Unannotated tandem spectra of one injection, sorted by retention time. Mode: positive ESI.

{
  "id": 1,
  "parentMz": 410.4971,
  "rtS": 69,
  "MZ": [134.1396,156.0988,162.0885,163.0842,190.0660,191.0536,283.1473,284.1335,285.1938,288.2177,289.0549,290.0539,336.1194,387.6986],
  "ab": [8,2,29,4,63,9,100,16,2,3,21,2,2,2]
}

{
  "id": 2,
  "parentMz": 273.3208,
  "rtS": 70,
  "MZ": [143.0878,144.0596,145.0280,177.0819,189.1242,203.0112,221.0313,227.1146,231.0556,245.1023,253.2255,255.1580,256.1049,257.0589],
  "ab": [5,100,5,8,7,28,13,4,8,10,4,46,25,7]
}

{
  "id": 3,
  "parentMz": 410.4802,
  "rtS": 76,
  "MZ": [134.1067,162.0866,163.0863,190.0638,191.0250,283.1368,284.1417,285.1837,289.0781,290.0466,298.1959,336.1351,379.2135,392.2919],
  "ab": [7,32,4,61,4,100,16,2,15,5,2,3,1,1]
}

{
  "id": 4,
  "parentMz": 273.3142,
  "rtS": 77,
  "MZ": [143.1550,144.0643,145.1150,149.1518,159.0667,161.0655,175.0689,177.0618,203.0445,221.0121,231.0774,245.1419,255.0928,256.0782],
  "ab": [6,100,9,4,6,7,6,10,32,14,16,14,34,34]
}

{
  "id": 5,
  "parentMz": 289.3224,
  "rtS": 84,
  "MZ": [134.1021,141.0521,177.1526,198.1681,202.1233,205.0770,230.1566,261.1540,269.0895,270.1071,271.0764,272.0838,273.2276,285.9711],
  "ab": [63,8,14,15,9,6,11,100,6,6,15,8,7,18]
}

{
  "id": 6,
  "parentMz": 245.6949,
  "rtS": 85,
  "MZ": [120.0980,135.1368,144.0511,161.1186,172.0105,182.9907,185.0951,189.0773,203.0601,203.9300,209.1328,217.0771,218.0870,227.0567],
  "ab": [100,17,21,20,14,12,31,15,48,38,19,76,15,31]
}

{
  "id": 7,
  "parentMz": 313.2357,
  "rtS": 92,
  "MZ": [109.1260,133.0442,227.1283,237.2685,239.0856,253.1438,257.1961,292.9294,293.8402,294.1742,295.0469,295.2796,296.0253,297.0178],
  "ab": [100,40,34,36,36,34,49,33,45,31,61,34,30,38]
}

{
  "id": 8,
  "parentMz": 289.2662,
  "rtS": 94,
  "MZ": [113.0692,134.1257,142.0518,159.0383,177.0782,198.0911,202.1864,230.1333,243.0801,245.0309,261.1681,262.1953,271.1313,286.0016],
  "ab": [8,32,5,5,19,9,10,12,7,4,100,14,14,12]
}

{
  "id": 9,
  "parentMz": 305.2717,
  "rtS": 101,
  "MZ": [177.0761,178.1163,203.0723,203.9958,221.0241,231.0245,232.0447,245.0869,273.0700,274.1356,280.7990,285.1780,291.1145,291.9033],
  "ab": [7,2,11,2,2,2,3,2,100,14,2,2,10,2]
}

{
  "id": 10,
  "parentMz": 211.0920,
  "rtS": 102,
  "MZ": [119.0217,121.0813,127.0696,133.0788,147.0492,148.9922,167.1156,169.9297,175.0857,177.1407,181.1663,190.9235,191.9336,193.0458],
  "ab": [27,47,43,44,64,46,43,30,47,22,47,37,100,78]
}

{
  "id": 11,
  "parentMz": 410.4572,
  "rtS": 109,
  "MZ": [134.1325,135.1688,162.0847,163.0614,190.0699,191.0475,283.1339,284.1583,288.1880,289.0637,289.8870,290.1677,379.1505,392.1750],
  "ab": [9,1,31,3,64,7,100,18,2,26,2,2,1,1]
}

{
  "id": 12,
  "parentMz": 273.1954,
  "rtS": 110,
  "MZ": [120.0529,142.9903,144.0756,177.0351,203.0470,221.0285,227.0877,228.0810,229.0953,231.1045,253.1229,254.0627,255.0969,256.0604],
  "ab": [4,9,100,13,33,11,6,6,8,14,8,6,39,39]
}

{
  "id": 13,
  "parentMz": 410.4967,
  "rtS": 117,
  "MZ": [134.0931,135.0590,162.0887,163.1030,190.0381,191.0406,283.1299,284.1434,288.2118,289.0320,289.1906,289.9890,312.0756,379.1355],
  "ab": [10,2,27,5,72,8,100,22,2,24,2,2,2,2]
}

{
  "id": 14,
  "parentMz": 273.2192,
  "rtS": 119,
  "MZ": [107.1433,143.0552,144.0574,145.0385,161.0449,177.0830,203.0659,221.0318,227.1653,228.9986,231.0560,245.0899,255.1015,256.0825],
  "ab": [6,6,100,8,4,16,28,14,5,4,11,8,40,37]
}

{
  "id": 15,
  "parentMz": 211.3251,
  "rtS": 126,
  "MZ": [126.9513,131.1139,133.0312,147.0350,151.1211,175.0531,176.0841,178.0738,183.0856,191.0021,191.2029,191.8916,192.8989,193.1317],
  "ab": [46,45,45,33,49,29,43,35,53,33,29,100,68,85]
}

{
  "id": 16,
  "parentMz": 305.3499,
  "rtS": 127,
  "MZ": [177.1604,203.0280,203.9850,221.0175,231.0757,245.0976,260.1740,273.0997,274.0743,280.7175,291.0771,291.3506,291.7054,292.0124],
  "ab": [4,8,1,2,1,2,1,100,17,3,11,1,2,2]
}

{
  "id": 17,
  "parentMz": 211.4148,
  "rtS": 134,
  "MZ": [109.0810,127.0918,133.1588,149.1305,173.8969,178.9476,181.2010,183.1454,186.9902,191.0904,192.9329,193.0931,193.9371,195.1781],
  "ab": [33,62,29,18,19,22,60,66,17,100,53,59,58,37]
}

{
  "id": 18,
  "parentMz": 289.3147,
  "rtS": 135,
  "MZ": [134.1339,141.1102,159.1242,177.0574,198.1247,202.1046,227.1329,230.0419,259.1174,261.1727,262.2036,269.1440,271.1483,286.0555],
  "ab": [49,6,8,24,14,15,10,14,6,100,6,6,27,7]
}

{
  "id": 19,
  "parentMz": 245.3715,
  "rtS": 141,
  "MZ": [110.0776,120.1005,133.1096,144.0474,149.0821,200.1206,203.0982,208.9339,216.9608,217.1677,221.9430,225.0125,227.1230,228.0204],
  "ab": [13,100,15,23,15,13,50,16,43,65,16,24,20,27]
}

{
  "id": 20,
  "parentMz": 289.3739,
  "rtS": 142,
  "MZ": [134.0768,138.0532,146.9591,177.0576,187.1650,230.0833,231.1130,244.1455,261.1684,271.0194,271.2069,280.7717,285.9694,287.2181],
  "ab": [45,9,4,28,6,13,11,6,100,23,6,4,6,6]
}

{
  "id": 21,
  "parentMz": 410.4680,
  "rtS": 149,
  "MZ": [134.1071,162.0569,163.1053,190.0601,191.0532,229.0746,283.1461,284.1214,288.1671,289.0717,290.1404,298.0845,336.1080,387.0787],
  "ab": [10,30,5,58,7,2,100,19,4,19,3,2,2,2]
}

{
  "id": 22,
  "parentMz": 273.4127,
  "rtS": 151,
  "MZ": [107.1124,143.0531,144.0690,145.0467,177.0925,189.2079,203.0615,217.1026,221.1010,227.2616,231.0240,245.1089,255.0868,256.0897],
  "ab": [6,8,100,11,6,4,22,4,9,4,11,10,34,43]
}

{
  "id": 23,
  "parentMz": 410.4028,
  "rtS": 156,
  "MZ": [134.1396,156.0609,162.0993,163.0510,190.0244,191.0642,283.1655,284.1599,288.1513,289.1061,289.7447,289.9484,379.2032,391.0086],
  "ab": [8,3,30,4,66,4,100,17,3,16,2,3,4,3]
}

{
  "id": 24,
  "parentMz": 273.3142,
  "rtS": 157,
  "MZ": [143.0802,144.0748,145.0770,161.0509,177.0606,203.0390,221.0436,230.9370,231.1144,245.0808,253.1333,255.1500,256.1071,257.1039],
  "ab": [10,100,12,6,7,31,10,7,7,8,9,29,45,8]
}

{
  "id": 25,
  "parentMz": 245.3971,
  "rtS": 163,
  "MZ": [120.0694,136.0789,144.0276,177.0653,187.9431,199.0543,202.1157,202.8690,203.0509,216.1156,217.1369,221.0283,227.0915,228.7526],
  "ab": [100,29,43,20,36,25,21,40,16,19,56,34,61,15]
}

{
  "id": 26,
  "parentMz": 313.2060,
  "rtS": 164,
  "MZ": [126.8866,131.0139,176.8922,234.0631,256.8264,266.0597,267.9650,275.0566,293.0171,293.9687,294.1681,295.1453,296.2005,309.7734],
  "ab": [52,94,85,45,50,43,43,65,52,47,45,100,42,45]
}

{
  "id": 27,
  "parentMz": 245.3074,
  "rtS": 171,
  "MZ": [120.0631,133.0515,144.1122,159.0900,198.9875,200.0075,203.0574,203.9130,209.1947,217.0356,221.1300,221.8528,225.9594,227.1139],
  "ab": [100,17,25,21,29,25,43,20,21,58,28,21,17,24]
}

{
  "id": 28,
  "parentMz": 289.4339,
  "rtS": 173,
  "MZ": [100.1244,134.1202,159.9797,177.0649,196.9012,198.1227,216.9286,230.0661,261.1580,261.8854,270.1291,271.1117,271.9171,286.0338],
  "ab": [15,43,4,16,5,8,5,23,100,5,8,22,5,18]
}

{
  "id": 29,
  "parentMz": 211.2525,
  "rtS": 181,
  "MZ": [109.0800,124.0531,127.1053,149.1178,151.0186,159.8968,163.0225,177.1649,181.0669,181.2031,183.0892,191.0173,191.8869,193.0137],
  "ab": [22,10,17,28,16,14,10,16,20,8,19,100,15,22]
}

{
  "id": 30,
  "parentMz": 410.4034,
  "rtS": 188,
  "MZ": [162.1170,163.0663,190.0569,191.0261,283.1395,284.1459,288.1461,289.0880,290.0680,379.2024,382.0128,383.0751,383.9641,391.0661],
  "ab": [33,4,67,7,100,23,3,21,4,2,14,10,2,3]
}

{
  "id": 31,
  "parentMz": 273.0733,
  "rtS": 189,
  "MZ": [142.9558,144.0525,177.0135,203.0246,218.0829,229.0578,231.0770,236.0317,237.0739,251.9070,253.0937,255.0980,256.0905,257.1603],
  "ab": [4,100,10,28,7,5,10,4,5,4,9,36,29,4]
}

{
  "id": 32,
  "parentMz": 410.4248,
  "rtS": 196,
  "MZ": [134.1082,162.0882,163.0765,190.0306,191.0822,283.1418,284.1397,288.2722,289.0792,289.9609,379.1440,382.0279,391.0869,393.1446],
  "ab": [8,31,2,56,9,100,19,2,23,3,3,3,4,4]
}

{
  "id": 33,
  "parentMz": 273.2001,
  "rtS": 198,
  "MZ": [143.0655,144.0383,161.0276,177.0589,203.0079,213.1059,221.0351,231.0567,245.1606,253.1402,254.0021,255.0460,255.2529,256.0906],
  "ab": [12,100,7,11,28,7,10,10,11,13,10,39,7,38]
}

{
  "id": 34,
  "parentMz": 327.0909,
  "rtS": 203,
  "MZ": [133.0808,198.9930,231.0249,239.0543,278.8432,281.0950,283.1057,285.1343,291.0551,306.9250,308.2847,309.0430,310.1043,311.0677],
  "ab": [100,26,28,27,33,32,28,34,29,29,30,41,27,28]
}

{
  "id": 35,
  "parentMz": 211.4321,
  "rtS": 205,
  "MZ": [109.0639,127.0682,133.1253,138.1156,151.1377,155.1724,162.9907,177.0117,181.0571,183.0714,190.2404,190.9946,192.0360,193.1576],
  "ab": [17,12,77,22,36,26,13,12,23,23,12,20,21,100]
}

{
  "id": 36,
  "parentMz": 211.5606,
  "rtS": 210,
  "MZ": [130.9902,137.0851,141.1416,143.0500,159.9904,168.9594,174.9281,182.9769,183.1800,192.0179,193.0555,194.0216,200.1178,208.1774],
  "ab": [29,53,15,23,21,27,20,21,34,100,92,45,90,17]
}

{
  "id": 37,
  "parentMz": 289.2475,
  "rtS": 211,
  "MZ": [134.0788,168.9793,177.1041,198.0474,202.1800,230.1517,242.9517,261.1729,268.0012,271.0309,271.9291,272.2052,276.0851,285.9492],
  "ab": [40,9,19,16,14,12,6,100,5,24,6,6,6,26]
}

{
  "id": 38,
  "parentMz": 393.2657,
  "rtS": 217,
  "MZ": [149.0134,216.0576,217.0782,230.0890,246.1261,268.1536,300.0771,301.0580,333.0778,343.1066,361.0677,362.0769,375.0545,376.1297],
  "ab": [3,37,4,3,3,5,100,16,9,9,27,7,40,5]
}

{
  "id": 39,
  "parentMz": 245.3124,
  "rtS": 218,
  "MZ": [120.0391,121.1475,172.0844,173.0170,200.0251,203.9544,209.1302,215.1492,216.0697,217.0099,225.8743,226.0485,226.2025,226.9764],
  "ab": [96,31,26,25,29,24,23,29,44,100,48,56,41,64]
}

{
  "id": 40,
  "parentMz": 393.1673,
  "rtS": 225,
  "MZ": [148.9854,213.0965,216.0367,268.1464,278.9617,300.0693,328.2303,349.1917,361.1962,361.7889,374.0251,375.1098,376.0155,382.8751],
  "ab": [70,27,68,100,35,83,26,31,36,30,28,89,34,25]
}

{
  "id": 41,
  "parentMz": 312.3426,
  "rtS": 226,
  "MZ": [117.1014,143.0809,145.0522,146.0827,162.0383,175.0251,176.1017,177.0255,178.0403,188.0229,189.0109,283.0499,292.9888,295.0794],
  "ab": [5,2,74,6,1,5,3,100,10,65,7,1,1,2]
}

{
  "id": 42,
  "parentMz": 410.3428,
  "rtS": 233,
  "MZ": [134.1511,162.1028,163.0779,190.0363,191.0677,272.9444,283.1525,284.1755,285.1997,288.9866,290.0359,379.2398,391.0479,394.0923],
  "ab": [8,33,5,69,7,3,100,19,2,16,4,5,5,5]
}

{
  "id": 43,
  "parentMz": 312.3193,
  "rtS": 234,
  "MZ": [133.0156,145.0573,149.0878,177.0017,187.0530,187.9821,221.1995,239.0631,252.0227,283.1257,283.9223,293.1239,294.1340,295.0604],
  "ab": [9,72,10,100,12,83,11,10,10,30,14,31,50,29]
}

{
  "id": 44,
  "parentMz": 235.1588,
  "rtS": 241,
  "MZ": [145.0490,150.9765,151.2003,161.0785,186.8968,187.1778,189.0215,190.9875,193.0167,203.0218,209.8753,215.0000,216.1836,217.0102],
  "ab": [67,88,22,37,23,48,44,50,100,24,22,87,85,97]
}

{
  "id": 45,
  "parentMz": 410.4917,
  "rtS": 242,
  "MZ": [134.0967,162.0768,190.0369,191.0115,283.1584,284.1608,289.0759,365.1688,379.1404,381.1156,382.0204,391.0801,392.0529,394.0578],
  "ab": [6,31,73,8,100,21,26,3,3,6,4,4,4,3]
}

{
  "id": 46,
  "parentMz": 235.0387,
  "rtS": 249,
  "MZ": [161.0617,173.0721,174.1112,175.0637,177.1305,187.1151,189.9727,191.0634,205.0547,205.9973,206.7844,215.0934,216.1225,216.9965],
  "ab": [10,6,9,8,6,19,7,19,100,15,4,18,10,41]
}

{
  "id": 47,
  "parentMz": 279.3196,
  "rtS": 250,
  "MZ": [120.1368,132.0825,191.0086,215.0481,219.0285,233.0771,234.0287,243.0295,245.1153,247.0746,259.0569,260.0146,261.0287,262.0357],
  "ab": [43,7,24,10,11,31,21,25,11,26,10,5,100,11]
}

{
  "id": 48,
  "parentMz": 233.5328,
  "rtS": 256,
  "MZ": [107.0218,159.1320,173.0341,177.1808,187.0370,190.0035,191.0061,200.9200,204.0217,205.1087,213.9632,215.1416,216.8621,217.0891],
  "ab": [20,19,15,15,34,28,35,17,28,100,11,18,12,16]
}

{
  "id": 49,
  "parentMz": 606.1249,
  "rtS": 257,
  "MZ": [273.0844,490.0981,491.0298,516.9185,517.9890,518.9909,543.9166,544.9719,561.9730,562.9023,563.0649,574.5546,586.9512,588.9592],
  "ab": [5,10,5,7,100,37,6,5,73,8,6,5,20,6]
}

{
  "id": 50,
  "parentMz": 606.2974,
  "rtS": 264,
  "MZ": [312.9816,314.0184,315.0164,509.9528,543.9758,544.9560,546.0283,569.9484,572.0085,575.6443,587.0696,587.8958,588.9137,589.9540],
  "ab": [33,30,30,25,44,35,23,62,38,27,44,100,54,69]
}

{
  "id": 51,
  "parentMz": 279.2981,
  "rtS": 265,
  "MZ": [189.0644,191.0787,199.0562,215.0560,219.0518,225.0294,233.0715,243.0032,244.0127,247.0610,259.0208,260.0245,261.0000,262.0839],
  "ab": [2,2,4,6,2,20,6,88,7,3,4,2,100,7]
}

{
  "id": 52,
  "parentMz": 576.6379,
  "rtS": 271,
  "MZ": [183.1382,184.1607,211.1094,223.1164,251.0878,252.2256,326.1735,327.1574,433.1974,439.2273,461.2637,462.2455,517.0066,558.2341],
  "ab": [25,6,36,7,52,5,89,14,5,16,100,24,7,16]
}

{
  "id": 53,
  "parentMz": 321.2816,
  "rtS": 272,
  "MZ": [169.1331,177.1075,204.0843,236.9940,261.1346,262.0554,277.1949,280.0497,283.9935,289.0733,301.1441,302.0617,302.9832,303.1740],
  "ab": [23,54,23,18,42,22,30,26,23,100,99,58,35,39]
}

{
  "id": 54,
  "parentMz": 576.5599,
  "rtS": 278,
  "MZ": [183.1359,211.1004,251.1266,252.1200,326.1715,439.2840,461.2592,462.2714,530.9990,545.0847,547.9503,557.0465,558.0399,559.0544],
  "ab": [21,36,48,7,78,15,100,17,7,6,5,20,15,19]
}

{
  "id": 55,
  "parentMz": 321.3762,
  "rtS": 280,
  "MZ": [151.0092,177.0970,194.0702,259.1256,259.9977,261.1118,262.0945,277.1661,278.1218,284.9978,289.0400,302.0476,303.0387,304.0786],
  "ab": [6,7,10,5,5,7,5,15,6,16,15,100,42,8]
}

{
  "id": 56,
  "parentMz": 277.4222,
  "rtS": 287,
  "MZ": [142.0074,145.0065,153.0429,203.0015,230.0210,231.1097,232.9990,244.0586,245.0545,249.0143,252.8286,258.0488,259.0399,269.0221],
  "ab": [8,8,7,8,12,8,100,8,15,8,16,19,45,12]
}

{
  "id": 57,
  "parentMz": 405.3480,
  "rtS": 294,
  "MZ": [247.1666,251.1118,265.1411,266.1497,343.0301,348.0596,359.1712,360.1242,362.0540,371.0898,386.0285,387.1465,388.0738,389.1637],
  "ab": [17,41,100,18,9,10,26,8,9,9,10,51,9,40]
}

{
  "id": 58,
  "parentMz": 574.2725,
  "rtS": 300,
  "MZ": [447.1127,485.0269,486.0528,486.9899,487.9660,504.9969,528.9918,530.0172,530.9855,531.9742,545.0349,546.6160,555.9656,557.9954],
  "ab": [1,2,58,22,7,4,3,100,27,5,1,3,3,2]
}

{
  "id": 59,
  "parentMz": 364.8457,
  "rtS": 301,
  "MZ": [187.1321,221.0781,235.1237,259.1228,287.0983,291.1458,309.1743,311.1480,327.1914,328.1482,329.2119,345.1746,346.1664,347.1736],
  "ab": [9,10,10,15,11,7,18,13,51,13,50,100,18,53]
}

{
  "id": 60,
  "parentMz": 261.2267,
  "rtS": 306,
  "MZ": [191.0580,217.0481,218.0699,218.9858,233.0556,242.9732,244.0995],
  "ab": [1,100,4,12,6,39,2]
}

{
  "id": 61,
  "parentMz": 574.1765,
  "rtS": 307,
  "MZ": [324.9742,325.9645,499.0477,511.0407,527.0503,528.9926,531.0692,536.9908,541.0466,543.0746,555.0696,556.0680,556.9849,557.9744],
  "ab": [100,30,20,18,32,17,19,17,25,22,32,29,69,20]
}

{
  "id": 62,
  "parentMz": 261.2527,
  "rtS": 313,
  "MZ": [121.0637,191.0240,201.1440,205.1292,213.9970,215.0618,217.0237,218.0799,218.9858,231.0254,232.1067,241.1111,242.0994,243.0082],
  "ab": [7,7,5,9,7,6,94,8,22,7,5,20,7,100]
}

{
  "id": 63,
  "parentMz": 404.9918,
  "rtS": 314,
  "MZ": [245.0951,247.1678,249.0996,263.1654,264.1427,265.1312,349.0355,362.0756,363.0935,367.0382,385.1104,386.0955,387.1496,388.1451],
  "ab": [15,29,19,53,10,32,59,16,38,36,80,22,100,25]
}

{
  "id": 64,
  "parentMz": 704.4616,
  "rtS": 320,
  "MZ": [405.1548,484.9602,485.9845,513.1573,514.1061,529.0500,530.0625,531.0319,532.0303,546.1246,684.9925,686.1185,687.0356,688.0557],
  "ab": [5,19,4,13,5,67,21,100,25,4,13,12,4,5]
}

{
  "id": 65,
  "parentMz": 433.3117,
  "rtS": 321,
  "MZ": [160.0233,189.0626,217.0703,218.0777,302.1042,303.0897,327.0853,373.1741,385.0192,397.1341,414.0921,415.0548,416.0084,417.1743],
  "ab": [27,6,100,10,40,6,6,5,5,5,9,28,4,18]
}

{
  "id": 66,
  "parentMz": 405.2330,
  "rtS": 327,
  "MZ": [247.1177,248.1218,251.1447,265.1766,331.1745,343.1845,359.1989,387.1781,388.1710,389.1780],
  "ab": [24,5,2,6,1,1,3,100,24,1]
}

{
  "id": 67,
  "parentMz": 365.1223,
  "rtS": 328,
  "MZ": [187.1435,189.1075,269.0678,271.1283,293.1625,311.1762,312.2049,327.2079,329.1737,330.1736,345.1599,346.1590,347.1723,348.1570],
  "ab": [5,5,4,4,7,16,7,5,53,12,19,5,100,16]
}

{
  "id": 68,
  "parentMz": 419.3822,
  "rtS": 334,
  "MZ": [258.0275,307.0355,324.1188,325.0916,362.0764,363.0646,364.0588,365.1014,375.0738,402.1171,403.1918],
  "ab": [2,3,5,1,17,100,17,2,1,1,1]
}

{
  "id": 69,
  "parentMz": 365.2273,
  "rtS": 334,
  "MZ": [187.1867,189.1379,201.1432,203.1344,221.1080,249.0971,293.1716,311.1847,312.2354,329.1962,330.1925,345.1080,347.1929,348.2018],
  "ab": [3,10,2,2,2,3,3,12,2,54,14,4,100,17]
}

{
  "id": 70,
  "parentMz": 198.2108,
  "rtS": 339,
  "MZ": [111.0151,125.0275,127.0981,138.1469,139.1174,141.9922,153.0890,171.0215,179.1973,180.1779,181.0869],
  "ab": [14,52,15,11,37,5,100,22,1,22,76]
}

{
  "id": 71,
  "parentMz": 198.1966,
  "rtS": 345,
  "MZ": [107.0840,111.1037,115.1152,125.0237,135.1674,139.0703,141.9905,153.0553,153.9711,163.0219,167.9590,172.9576,180.1348,181.0433],
  "ab": [10,13,3,11,14,41,19,79,8,19,7,11,14,100]
}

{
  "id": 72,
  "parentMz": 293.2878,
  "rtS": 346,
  "MZ": [203.0852,213.1340,219.0983,229.1079,231.0925,239.0888,240.1094,247.0973,257.0528,258.0407,275.0425,276.0294],
  "ab": [3,2,1,6,5,9,1,6,100,13,98,9]
}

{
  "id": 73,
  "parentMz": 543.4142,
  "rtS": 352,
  "MZ": [305.1159,306.1848,324.9992,325.9923,463.0629,464.0312,481.0474,498.0345,498.9997,507.0486,515.0184,525.0121,526.0272,527.0098],
  "ab": [100,13,56,14,37,10,8,13,14,8,6,78,23,16]
}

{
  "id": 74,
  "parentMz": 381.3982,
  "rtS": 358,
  "MZ": [131.1287,145.1400,173.0921,175.1029,191.0757,192.0505,193.1691,211.1465,259.0708,277.0912,327.1811,345.1709,363.1478,364.1384],
  "ab": [5,4,9,5,49,4,9,16,4,8,11,17,100,23]
}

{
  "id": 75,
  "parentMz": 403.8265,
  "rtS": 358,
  "MZ": [245.0962,249.1250,263.0929,290.0946,291.0331,319.1039,320.0952,357.1861,358.2018,359.1223,375.1612,384.1119,385.0992,387.1446],
  "ab": [24,65,26,46,11,28,10,100,24,11,15,12,39,57]
}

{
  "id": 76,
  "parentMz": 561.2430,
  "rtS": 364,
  "MZ": [312.8627,324.9757,471.1725,480.9376,496.9540,498.9861,500.0492,506.9993,515.0175,515.9480,517.0763,542.0560,542.9905,544.0072],
  "ab": [17,59,30,28,40,36,26,11,48,11,11,17,100,25]
}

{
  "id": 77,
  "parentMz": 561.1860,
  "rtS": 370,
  "MZ": [324.9754,326.0145,453.1116,471.0796,481.0052,497.0527,499.0601,515.0177,516.0355,517.0203,525.0435,542.1220,543.0394,544.0020],
  "ab": [63,12,19,17,13,39,44,71,23,16,14,12,100,30]
}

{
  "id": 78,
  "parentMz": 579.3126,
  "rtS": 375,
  "MZ": [445.0808,471.1070,472.0664,473.0867,487.0510,505.0737,515.0439,516.0573,517.1237,533.0409,534.0096,535.0057,560.9926,561.9531],
  "ab": [5,10,4,8,11,4,7,4,7,100,34,4,12,3]
}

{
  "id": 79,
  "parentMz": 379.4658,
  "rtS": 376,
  "MZ": [201.0792,215.1247,219.1281,297.1432,307.0742,315.1158,325.1880,329.1495,343.1467,344.1697,345.2121,347.1768,361.1329,362.1227],
  "ab": [20,35,27,19,14,15,52,36,87,22,16,100,97,18]
}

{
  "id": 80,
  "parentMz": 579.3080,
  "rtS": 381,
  "MZ": [360.9503,471.0652,472.0462,473.1170,487.0853,499.0456,515.0199,517.0684,533.0233,534.0012,534.9938,543.0190,561.0107,561.9860],
  "ab": [12,22,10,12,10,9,9,34,100,38,9,10,20,6]
}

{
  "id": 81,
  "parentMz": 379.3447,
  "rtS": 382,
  "MZ": [189.1509,201.1953,311.2166,313.2041,325.1541,329.1937,330.2043,341.1055,343.1668,347.1980,348.1863,359.1293,360.1149,361.1740],
  "ab": [4,5,5,3,4,39,12,6,9,100,19,11,3,17]
}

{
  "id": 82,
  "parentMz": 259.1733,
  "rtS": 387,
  "MZ": [175.0218,184.9818,187.0198,190.7921,191.0382,201.1775,211.0846,212.9229,216.9355,229.0848,230.9278,231.2133,240.9782],
  "ab": [41,24,27,2,22,7,29,3,20,17,10,13,100]
}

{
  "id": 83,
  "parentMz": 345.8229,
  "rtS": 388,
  "MZ": [145.0981,187.1355,199.1092,201.1754,213.1164,221.0854,267.0981,281.1219,299.1751,309.1400,311.1401,327.1421,328.1201,329.1518],
  "ab": [17,28,26,11,12,12,19,11,20,62,23,100,28,51]
}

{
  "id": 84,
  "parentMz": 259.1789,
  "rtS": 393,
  "MZ": [146.9893,153.0524,157.0752,171.0845,185.1422,190.9896,211.1155,213.0484,213.2457,215.0845,219.8658,230.0842,234.9595,241.1365],
  "ab": [22,19,45,32,24,43,39,22,27,57,43,100,66,21]
}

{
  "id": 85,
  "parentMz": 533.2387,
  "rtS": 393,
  "MZ": [285.0081,453.0583,454.0347,469.0609,471.0532,472.0537,488.0255,489.0882,491.0408,496.9826,497.9949,515.0308,516.0088,517.0031],
  "ab": [47,45,13,11,34,16,9,41,10,73,21,100,31,13]
}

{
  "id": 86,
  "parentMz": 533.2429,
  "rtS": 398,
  "MZ": [285.0145,453.0351,469.0511,471.0620,472.0268,487.0663,489.0493,490.0721,496.9897,498.0236,514.0712,515.0533,516.0159,517.0426],
  "ab": [29,32,8,30,8,12,28,8,50,18,36,100,29,15]
}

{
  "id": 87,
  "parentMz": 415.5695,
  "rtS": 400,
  "MZ": [171.1456,199.1274,210.1638,217.0729,238.1402,302.1090,303.1154,312.1546,313.1419,330.1488,331.1718,358.1678,359.1219,397.1601],
  "ab": [4,9,3,7,9,100,17,55,16,9,3,6,1,2]
}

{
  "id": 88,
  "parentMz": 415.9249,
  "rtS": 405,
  "MZ": [134.0903,199.0857,219.0754,238.1560,256.1594,302.1190,303.1606,304.1278,312.1154,313.1405,329.1951,330.1703,358.1941,360.1640],
  "ab": [10,5,11,6,3,38,11,100,28,3,3,4,3,4]
}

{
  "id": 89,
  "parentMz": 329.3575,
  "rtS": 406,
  "MZ": [119.1048,147.0650,187.1422,189.1239,199.1282,247.1604,251.1679,269.1380,273.1391,283.1192,293.1584,294.1415,311.1536,312.1747],
  "ab": [11,7,28,13,10,10,13,10,13,11,40,13,100,19]
}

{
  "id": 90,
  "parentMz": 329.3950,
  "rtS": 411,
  "MZ": [119.1090,145.1428,147.1465,187.1689,189.1665,237.1151,247.0919,251.1319,255.1048,273.1456,293.1525,294.1403,311.1536,312.1815],
  "ab": [7,10,11,17,9,9,13,12,10,21,48,12,100,20]
}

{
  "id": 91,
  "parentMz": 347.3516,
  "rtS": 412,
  "MZ": [189.1346,247.0834,255.1088,273.1311,293.1360,294.1151,311.1836,312.2300,329.1561,330.1511],
  "ab": [2,2,1,2,3,1,12,4,100,21]
}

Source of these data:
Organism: Fungi
Mass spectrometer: amaZon X
Preparation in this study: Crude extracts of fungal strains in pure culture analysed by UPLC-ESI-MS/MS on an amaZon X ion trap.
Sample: method: UPLC-ESI-MS/MS, amaZon X; setting: root endosphere isolate; material: crude extract of pure fungal culture
Title: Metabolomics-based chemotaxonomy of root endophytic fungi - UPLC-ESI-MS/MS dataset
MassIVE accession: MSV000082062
